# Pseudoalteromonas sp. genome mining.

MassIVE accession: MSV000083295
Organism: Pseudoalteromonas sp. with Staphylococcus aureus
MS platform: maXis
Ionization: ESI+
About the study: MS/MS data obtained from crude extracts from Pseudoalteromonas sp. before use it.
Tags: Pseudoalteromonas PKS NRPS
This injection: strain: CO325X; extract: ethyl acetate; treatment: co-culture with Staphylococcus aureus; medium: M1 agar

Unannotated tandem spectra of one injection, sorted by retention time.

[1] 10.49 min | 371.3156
<mz>369.3825 369.2462 326.3356 325.3281 324.3231 311.2982 270.2575 269.2617 268.2603 255.1160 211.1930 211.1410 193.1948 166.0914 158.0595</mz>
<intensity>8 3 5 13 56 4 3 18 100 2 2 5 2 2 3</intensity>

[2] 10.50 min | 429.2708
<mz>389.2444 388.2421 387.2343 382.2670 312.2928 311.2933 119.0848</mz>
<intensity>3 6 28 3 9 100 4</intensity>

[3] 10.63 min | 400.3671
<mz>313.2979 312.2953 311.2935 310.3445 184.2040 146.0707</mz>
<intensity>3 23 100 21 12 4</intensity>

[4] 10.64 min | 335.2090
<mz>333.3340 333.1926 300.0533 297.2032 291.1865 287.2551 274.1545 267.0195 256.0973 241.2741 240.2717 239.0018 231.0835 229.9946 228.0733 228.0171 227.0346 226.0448 225.0341 224.0648 216.1261 209.0294 207.0274 198.0891 133.1060 123.0408 105.0358 99.0242</mz>
<intensity>82 75 44 26 58 31 29 38 29 56 38 30 33 28 27 33 59 100 37 50 31 42 36 29 28 27 31 27</intensity>

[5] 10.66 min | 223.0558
<mz>213.0070 212.9648 210.0252 209.0436 209.0116 208.8025 208.0285 207.0294 196.9774 194.1291 194.0351 192.9946 190.9991 183.0543 183.0024 171.0700 169.0814 162.9756 155.9765 152.0226 149.0213 135.8521 135.0401 132.9546 116.9433 112.9330 96.9899 95.0840</mz>
<intensity>9 7 5 5 35 5 19 69 8 7 5 4 100 5 5 7 5 7 5 6 11 4 4 5 5 5 5 5</intensity>

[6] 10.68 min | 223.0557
<mz>221.1147 210.0140 209.0505 209.0097 208.0311 207.0295 204.1443 196.9731 194.9955 194.0562 192.9897 192.0004 191.1573 190.9995 189.0210 180.1008 169.0342 162.9708 153.0049 149.0204 146.9388 140.9499 137.9657 137.1312 121.0398 116.9232 103.0210 96.9386</mz>
<intensity>8 11 6 33 22 100 8 7 9 6 12 16 6 56 6 6 13 7 9 19 7 6 17 7 7 6 11 6</intensity>

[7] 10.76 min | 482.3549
<mz>480.2795 354.2638 313.1165 301.0672 300.0616 299.0603 293.2116 283.1837 282.0482 281.0463 279.1057 251.1856 233.1772 229.0510 225.0396 224.0587 223.1407 215.1638 211.1316 174.0554 163.1087 158.1266 157.1186 132.0394 115.0712 106.0700 99.0788 97.0608</mz>
<intensity>10 14 13 9 10 19 23 18 14 11 12 13 12 10 12 21 11 12 10 14 14 13 100 9 22 9 10 11</intensity>

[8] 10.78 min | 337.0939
<mz>335.2217 301.1631 293.1852 291.1876 280.1051 278.1703 263.1576 224.1122 223.1251 223.0764 212.0610 209.1149 207.0969 206.1936 204.1517 199.0882 198.2206 193.1168 175.1071 173.1338 168.0402 160.0659 153.0509 143.0882 133.0980 122.0049 96.0472 95.0107</mz>
<intensity>100 15 18 26 16 17 14 15 18 16 16 15 17 14 15 15 25 16 18 17 18 15 14 29 14 25 20 20</intensity>

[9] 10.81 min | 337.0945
<mz>335.2133 307.2171 293.0859 291.1897 281.1870 261.1808 248.0866 238.1364 237.0043 235.0188 230.1002 226.9951 221.1957 216.1748 210.9956 207.1000 205.1149 197.9232 193.1184 192.9743 190.1167 183.1434 171.0739 156.1774 145.0675 137.0932 125.0592 118.0706</mz>
<intensity>100 27 26 58 38 34 26 29 31 32 28 29 37 28 40 32 26 30 30 26 26 37 29 27 27 30 28 37</intensity>

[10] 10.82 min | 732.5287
<mz>730.4965 715.5197 629.2511 484.6803 447.2210 418.2761 417.2191 399.2696 381.2781 379.1380 375.2134 360.2128 359.1958 337.2267 336.2266 309.2276 293.2057 291.2092 233.1748 177.1239 176.1330 175.1318 159.0251 148.0137 118.0906 117.0893 115.0732 99.0785</mz>
<intensity>9 9 7 7 8 7 9 7 8 7 7 8 8 8 11 7 13 13 65 8 9 65 7 7 19 100 13 9</intensity>

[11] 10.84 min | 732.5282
<mz>730.4033 725.9673 583.3917 441.2391 423.2200 391.2001 385.2477 381.2029 377.2291 373.1902 372.2263 349.2530 335.2391 333.2071 291.2166 234.1750 233.1723 231.1512 219.1084 176.1254 175.1304 175.1031 171.0847 136.0628 118.0907 117.0901 115.0723 101.1044</mz>
<intensity>11 8 9 9 12 8 9 8 21 9 8 22 10 8 21 10 54 8 8 15 50 9 9 11 10 100 9 9</intensity>

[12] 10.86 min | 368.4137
<mz>324.3279 295.2309 201.2379 200.2357 198.2191</mz>
<intensity>8 5 17 100 8</intensity>

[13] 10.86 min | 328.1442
<mz>326.3708 312.1725 303.1348 301.1230 300.1207 280.1413 277.2097 273.0894 272.0888 254.0819 236.0653 229.0961 214.0668 213.0638 195.0945 195.0579 188.1504 186.0475 185.0704 184.0694 168.0592 167.0572 161.1300 147.0755 132.9904 131.1087 118.0935 95.0812</mz>
<intensity>5 5 3 9 51 8 5 6 100 6 6 3 4 20 3 8 3 3 20 3 5 11 4 3 3 3 3 3</intensity>

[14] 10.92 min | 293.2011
<mz>293.2047 291.1916 277.2157 275.2095 250.1874 247.2100 247.1413 233.1523 213.0466 205.1731 187.1093 186.1307 169.0968 165.1299 163.1111 159.1152 158.1034 152.1100 151.1097 149.0939 147.1185 133.1016 131.0848 130.0616 125.0937 107.0476 95.0825 95.0486</mz>
<intensity>11 6 4 9 8 5 6 5 15 5 5 4 4 4 6 6 4 15 100 4 5 5 7 4 5 8 5 17</intensity>

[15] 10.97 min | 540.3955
<mz>538.3131 537.3008 520.8569 407.3011 389.2340 339.2570 283.0528 282.2807 273.2093 252.0981 242.1120 233.1681 231.1264 230.0880 225.0430 223.0571 221.0648 216.1655 215.1606 191.0845 177.1321 158.1212 157.1183 136.0603 117.0885 117.0686 115.0754 99.0799</mz>
<intensity>22 26 9 7 8 8 8 7 9 8 7 12 8 7 7 15 7 9 26 8 8 25 100 8 30 12 60 18</intensity>

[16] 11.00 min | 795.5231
<mz>233.1728 175.1310</mz>
<intensity>100 98</intensity>

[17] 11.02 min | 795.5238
<mz>795.5455 795.3520</mz>
<intensity>100 2</intensity>

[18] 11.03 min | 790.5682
<mz>773.5787 640.0897 596.3395 578.0663 535.5570 523.3166 495.8509 480.2579 407.3051 393.1538 349.2674 335.2211 330.2002 319.2281 313.1771 291.2135 274.1028 262.1286 247.1082 234.1760 233.1750 176.1354 175.1671 175.1298 157.1189 151.0841 117.0895 115.0737</mz>
<intensity>6 6 5 5 5 8 5 7 10 5 6 12 5 6 6 13 9 5 5 7 29 9 5 68 8 6 100 9</intensity>

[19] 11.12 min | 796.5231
<mz>794.4832 793.5197 781.8509 779.5227 759.5521 757.5162 700.5980 474.2883 397.2646 394.0605 393.1639 347.2186 321.2434 278.2088 277.2140 242.2959 238.1461 233.1849 177.1050 177.0929 175.1316 175.0959 166.0953 165.0488 136.0557 133.0831 124.0844 109.0474</mz>
<intensity>19 55 12 14 14 13 12 12 13 13 14 14 16 12 100 12 12 63 23 18 21 12 14 12 15 50 13 13</intensity>

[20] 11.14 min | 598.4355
<mz>581.4159 501.0918 369.2292 367.2546 333.2417 321.2364 320.2238 319.2207 317.2046 313.1742 303.1971 301.0902 300.1875 273.1998 263.1624 251.1826 215.1616 202.1596 175.1277 159.1233 157.1207 121.0977 117.0908 116.0742 115.0745 101.0924 99.0802 97.0650</mz>
<intensity>5 5 6 6 5 5 5 10 4 5 5 4 4 8 6 4 15 5 8 7 100 6 17 6 23 4 34 7</intensity>

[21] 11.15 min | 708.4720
<mz>705.4164 692.4631 691.4642 579.3272 415.2852 412.1992 409.1853 365.1292 321.2401 319.2164 303.2325 279.2299 278.2190 277.2152 265.1615 259.2008 235.1960 234.1934 233.1884 209.1140 191.1033 177.1075 175.0894 165.0871 159.1192 147.0749 133.0849 121.0611</mz>
<intensity>9 14 22 21 11 9 11 16 22 15 11 10 27 100 17 17 11 10 76 12 14 39 12 21 9 22 75 21</intensity>

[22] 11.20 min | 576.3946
<mz>573.3405 560.3958 559.3781 448.2641 447.2528 321.2430 305.2358 293.2098 291.1857 278.2162 277.2136 265.1586 259.2029 253.1373 234.1946 233.1868 209.1132 178.1156 177.1091 166.0911 165.0926 149.0958 147.0765 133.0831 131.0691 121.0995 121.0646 119.0441</mz>
<intensity>5 5 22 7 11 17 8 15 7 15 74 6 11 8 16 100 8 7 14 9 22 12 22 42 7 6 22 5</intensity>

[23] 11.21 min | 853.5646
<mz>850.6266 175.1319 117.0885</mz>
<intensity>57 40 100</intensity>

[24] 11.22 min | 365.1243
<mz>363.1707 348.1558 326.1664 307.2340 306.2258 305.1650 291.0468 265.1416 259.1183 243.0990 241.1098 238.1105 218.1145 215.1066 213.0348 205.0790 204.1449 196.1054 181.1048 171.0603 144.0395 140.1093 134.0969 125.1291 120.0445 109.1021 109.0613 107.0800</mz>
<intensity>55 41 36 50 35 42 38 51 52 67 51 43 37 42 39 35 55 47 38 70 41 40 60 42 36 100 40 46</intensity>

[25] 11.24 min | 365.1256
<mz>349.2248 347.1591 345.3184 324.3568 321.1803 316.3110 309.2140 306.2173 277.1170 266.9915 265.0685 264.1103 257.1251 244.1048 243.0976 230.9813 229.1344 212.0353 194.9325 193.0181 174.0686 165.0178 163.1124 151.1111 133.0987 131.0463 120.0427 109.0970</mz>
<intensity>27 37 37 29 54 28 39 35 27 32 25 26 29 40 100 25 36 41 32 26 30 32 29 25 39 40 36 29</intensity>

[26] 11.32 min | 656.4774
<mz>639.4705 408.2767 379.2302 377.2733 365.2637 365.2191 363.2496 363.1656 343.2249 339.1873 317.2046 301.1450 295.2158 273.2024 251.1823 233.1719 216.1638 215.1596 175.1342 158.1207 157.1657 157.1194 136.0637 117.0883 115.0726 111.1172 99.0795 97.0643</mz>
<intensity>4 8 5 5 4 4 5 4 5 16 30 7 5 10 5 13 6 21 5 9 7 100 14 12 21 4 18 7</intensity>

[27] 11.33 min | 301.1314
<mz>299.2032 283.2722 267.0450 259.1124 254.1629 247.2092 245.1174 245.0755 241.1559 239.1763 226.0502 205.1299 191.1732 186.1098 168.1138 167.1046 155.0828 149.0915 141.0670 139.1156 136.0589 121.1001 111.0781 111.0012 110.1032 109.1015 107.0831 95.0847</mz>
<intensity>28 30 31 30 30 35 30 77 37 43 30 29 53 29 43 87 30 43 35 30 35 100 61 32 35 56 63 64</intensity>

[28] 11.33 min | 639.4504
<mz>637.4453 637.3888 637.1212 636.8978 636.5657 636.3879 454.9995 406.2343 360.2608 359.2173 359.1839 343.2350 339.2530 339.1914 325.2270 323.2193 321.2453 317.2107 302.1488 301.1426 197.0774 175.1245 158.1251 157.1194 117.0872 115.0731 99.0792 97.0637</mz>
<intensity>13 9 10 7 9 8 11 8 8 12 8 10 7 18 13 9 7 20 8 34 10 7 16 100 14 57 15 9</intensity>

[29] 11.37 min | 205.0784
<mz>200.0016 184.0384 178.0774 167.0342 162.0555 151.0277 150.0256 149.0208 144.0864 138.0508 134.0957 122.0800 122.0382 121.0254 112.0379 109.0250 96.0588</mz>
<intensity>3 4 3 4 3 2 13 100 3 3 3 3 3 28 5 4 3</intensity>

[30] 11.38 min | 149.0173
<mz>149.0197 122.0275 121.0265 119.0821 96.0199</mz>
<intensity>100 18 70 4 4</intensity>
